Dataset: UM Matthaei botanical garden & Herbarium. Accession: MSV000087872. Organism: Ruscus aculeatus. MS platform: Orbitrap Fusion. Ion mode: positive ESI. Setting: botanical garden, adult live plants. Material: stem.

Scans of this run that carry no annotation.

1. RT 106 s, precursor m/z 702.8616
m/z;Rel. Int. (%)
226.951;100.0
362.925;19.0
158.964;17.0
90.977;10.0
294.938;5.6
430.913;5.1

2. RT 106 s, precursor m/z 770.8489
m/z;Rel. Int. (%)
226.951;100.0
362.925;24.8
158.964;18.5
430.913;12.3
90.977;10.9
294.938;6.2

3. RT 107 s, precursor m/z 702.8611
m/z;Rel. Int. (%)
226.951;100.0
362.926;31.9
430.913;13.8
158.964;13.0
294.939;8.1

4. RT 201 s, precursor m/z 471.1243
m/z;Rel. Int. (%)
471.121;100.0
339.074;36.5
357.085;20.4
321.266;4.5

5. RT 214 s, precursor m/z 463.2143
m/z;Rel. Int. (%)
463.214;100.0
445.161;20.3
427.150;9.2
336.211;2.9

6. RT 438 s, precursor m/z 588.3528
m/z;Rel. Int. (%)
588.353;100.0
123.044;14.8
257.080;14.8
570.341;14.5
147.043;12.0
552.330;10.1
474.807;7.1
316.283;6.9
379.777;6.9
65.074;6.9
165.896;6.8
292.063;6.7
309.079;6.7
333.728;6.5
369.297;6.4
475.169;6.2
108.061;5.7
59.948;5.0

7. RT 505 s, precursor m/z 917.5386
m/z;Rel. Int. (%)
639.243;100.0
552.236;53.3
621.233;39.0
551.227;29.6
579.220;25.8
517.222;21.9
899.528;16.0
595.252;14.5
535.232;13.8
611.249;10.4
561.214;8.9
620.226;7.2
889.552;4.6
593.244;4.6
638.232;4.0
589.245;4.0
524.240;3.2
767.631;3.0
580.237;2.8
565.241;2.7
182.166;2.5
495.092;2.4
385.086;2.4
103.847;2.4
518.223;2.2
188.123;2.2
225.105;2.2
359.157;2.1
381.126;2.0
